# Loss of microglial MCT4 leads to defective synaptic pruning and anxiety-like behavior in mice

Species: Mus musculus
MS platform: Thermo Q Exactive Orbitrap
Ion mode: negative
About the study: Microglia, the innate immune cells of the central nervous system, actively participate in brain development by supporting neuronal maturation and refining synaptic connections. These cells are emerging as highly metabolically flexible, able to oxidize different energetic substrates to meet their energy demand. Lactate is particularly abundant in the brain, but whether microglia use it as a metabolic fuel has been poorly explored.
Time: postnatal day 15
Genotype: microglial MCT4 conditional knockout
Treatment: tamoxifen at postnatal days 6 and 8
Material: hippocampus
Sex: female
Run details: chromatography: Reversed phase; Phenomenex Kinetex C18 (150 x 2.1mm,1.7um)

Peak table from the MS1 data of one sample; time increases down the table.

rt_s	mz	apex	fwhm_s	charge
95	236.992	9.8e3	24	-
95	281.910	5.6e3	20	-
95	108.936	4.6e3	38	-
95	252.925	4.1e3	11	-
95	254.997	3.2e3	8	-
96	224.938	5.3e4	40	-
96	135.956	1.7e4	35	-
96	210.921	1.5e4	44	-
96	132.943	1.1e4	42	-
96	256.927	1.0e4	35	-
96	242.979	9.9e3	27	-
96	184.937	8.3e3	48	-
96	189.979	5.7e3	16	-
96	211.904	4.9e3	14	-
96	128.045	4.4e3	11	-
96	280.912	4.0e3	4	-
96	161.912	4.0e3	3	-
96	163.966	3.3e3	15	-
96	256.995	3.0e3	5	-
96	257.924	3.6e4	34	-
96	144.998	3.6e4	24	1
96	208.960	2.6e4	25	-
96	228.964	2.1e4	20	-
96	193.962	1.7e4	50	-
96	262.940	1.2e4	13	-
96	164.968	7.6e3	27	-
96	93.945	7.5e3	26	-
96	239.899	7.2e3	11	-
96	109.940	7.2e3	28	-
96	234.944	7.1e3	8	-
96	258.922	5.6e3	36	-
96	256.910	5.2e3	34	-
96	158.958	4.6e3	42	-
96	247.934	4.5e3	9	-
96	232.946	4.2e3	7	-
96	204.951	3.9e3	10	-
96	137.935	3.6e3	8	-
97	100.998	3.6e4	3	-
97	130.982	3.6e4	25	-
97	196.905	1.4e4	29	-
97	102.987	1.3e4	21	-
97	76.986	1.1e4	35	-
97	88.002	1.1e4	53	-
97	220.929	9.8e3	19	-
97	179.946	8.6e3	31	-
97	192.933	7.2e3	11	-
97	76.002	5.8e3	52	-
97	134.938	5.7e3	13	-
97	318.965	5.4e3	9	-
97	218.998	5.4e3	26	-
97	303.961	5.0e3	9	-
97	84.020	4.9e3	6	-
97	130.094	4.6e3	8	-
97	253.915	4.4e3	14	-
97	147.066	3.3e3	5	-
98	215.913	1.8e4	38	-
98	91.002	1.5e4	11	-
98	186.953	9.7e3	22	-
98	274.957	5.3e3	18	-
98	138.928	4.3e3	6	-
98	146.035	3.9e3	12	-
98	130.061	3.6e3	2	-
98	304.950	9.5e3	12	-
98	212.932	7.2e3	25	-
98	92.973	3.6e3	6	-
98	296.951	3.5e3	7	-
99	150.953	1.3e4	18	-
99	199.918	9.6e3	15	-
99	323.920	7.6e3	9	-
99	202.995	5.4e3	7	-
99	122.974	3.3e3	8	-
99	107.925	1.5e4	19	-
99	121.941	1.5e4	18	-
99	248.924	1.2e4	13	-
99	108.922	1.0e4	14	-
99	308.907	6.7e3	10	-
99	379.947	4.9e3	4	-
99	280.920	3.6e3	9	-
100	112.998	4.0e3	15	-
100	242.911	8.3e3	15	-
100	120.922	6.2e3	18	-
100	98.043	5.7e3	52	-
100	188.978	4.9e3	12	-
100	217.011	4.4e3	10	-
100	162.980	4.3e3	17	-
100	328.876	4.1e3	6	-
100	302.963	3.2e3	4	-
101	106.927	2.7e4	12	-
101	290.935	2.1e4	9	-
101	165.931	1.5e4	13	-
101	267.894	6.3e3	9	-
101	364.933	6.2e3	8	-
101	175.963	5.8e3	7	-
101	260.941	5.8e3	9	-
101	124.039	5.1e3	52	-
101	133.941	4.6e3	7	-
101	130.965	4.6e3	5	-
101	209.961	4.2e3	19	-
101	191.983	4.1e3	10	-
101	144.953	3.9e3	2	-
101	292.930	3.7e3	4	-
101	164.949	3.5e3	3	-
101	135.030	8.8e4	2	-
101	158.977	8.0e4	12	1
101	243.909	5.2e4	15	-
101	156.990	3.8e4	8	-
101	214.948	2.8e4	9	-
101	332.945	2.6e4	7	-
101	112.986	2.2e4	21	-
101	276.919	1.8e4	8	-
101	100.963	1.5e4	5	-
101	197.903	1.5e4	28	-
101	346.961	1.5e4	10	-
101	136.931	1.2e4	8	-
101	295.889	1.1e4	9	-
101	309.905	1.1e4	10	-
101	336.902	9.1e3	8	-
101	188.980	8.2e3	10	-
101	323.884	7.9e3	6	-
101	200.880	7.7e3	21	-
101	299.006	6.8e3	9	-
101	202.996	6.7e3	8	-
101	198.900	6.6e3	34	-
101	202.979	6.5e3	7	-
101	204.983	6.4e3	12	-
101	302.952	5.8e3	8	-
101	244.907	5.7e3	11	-
101	218.982	5.6e3	12	-
101	282.936	5.5e3	9	-
101	233.919	5.0e3	6	-
101	180.939	5.0e3	6	-
101	216.991	4.9e3	9	-
101	217.013	4.7e3	9	-
101	226.965	4.7e3	6	-
101	96.055	4.2e3	12	-
101	204.966	4.2e3	9	-
101	208.945	4.1e3	6	-
101	275.881	4.0e3	12	-
101	324.946	4.0e3	4	-
102	128.958	6.9e4	8	-
102	142.974	4.0e4	9	-
102	242.943	3.5e4	10	-
102	318.929	2.5e4	8	-
102	304.914	1.6e4	6	-
102	337.900	1.3e4	6	-
102	351.915	1.1e4	10	-
102	350.918	1.0e4	7	-
102	274.932	8.0e3	8	-
102	222.961	7.6e3	11	-
102	360.976	7.2e3	9	-
102	365.931	6.7e3	10	-
102	288.947	6.3e3	10	-
102	294.891	6.0e3	8	-
102	219.851	5.7e3	6	-
102	171.065	5.5e3	6	-
102	148.938	4.9e3	7	-
102	316.967	4.9e3	11	-
102	314.860	4.1e3	5	-
102	164.020	5.8e4	2	-
102	215.128	3.5e4	2	-
102	91.930	3.0e4	22	-
102	188.962	8.1e3	11	-
102	227.092	5.6e3	3	-
102	240.981	4.9e3	10	-
103	120.055	2.0e4	60	-
103	170.081	1.6e4	3	-
103	215.009	9.6e3	12	-
103	199.097	9.5e3	7	-
103	145.086	8.5e3	10	-
103	238.912	7.2e3	10	-
103	145.050	6.5e3	7	-
103	221.962	5.6e3	9	-
103	259.118	5.6e3	4	-
103	113.925	4.4e3	7	-
103	157.086	5.5e4	7	-
103	159.101	5.0e4	2	-
103	160.934	3.9e4	6	1
103	183.102	2.7e4	3	-
103	133.051	2.6e4	3	-
103	187.097	1.1e4	7	-
103	159.938	1.0e4	5	-
103	243.123	9.4e3	3	-
103	273.134	8.0e3	4	-
103	130.956	7.7e3	8	-
103	122.023	7.1e3	32	-
104	140.985	9.8e4	57	-
104	143.070	3.6e4	51	-
104	301.166	1.4e4	2	-
104	257.139	1.0e4	4	-
104	113.023	9.6e3	15	-
104	155.107	7.4e3	7	-
104	121.998	6.2e3	3	-
104	165.055	5.6e3	3	-
104	144.110	4.9e3	23	-
104	115.919	9.5e4	16	-
104	229.144	4.8e4	2	-
104	173.117	4.5e4	3	-
104	144.922	3.8e4	16	-
104	244.997	2.0e4	2	-
104	127.111	1.5e4	2	-
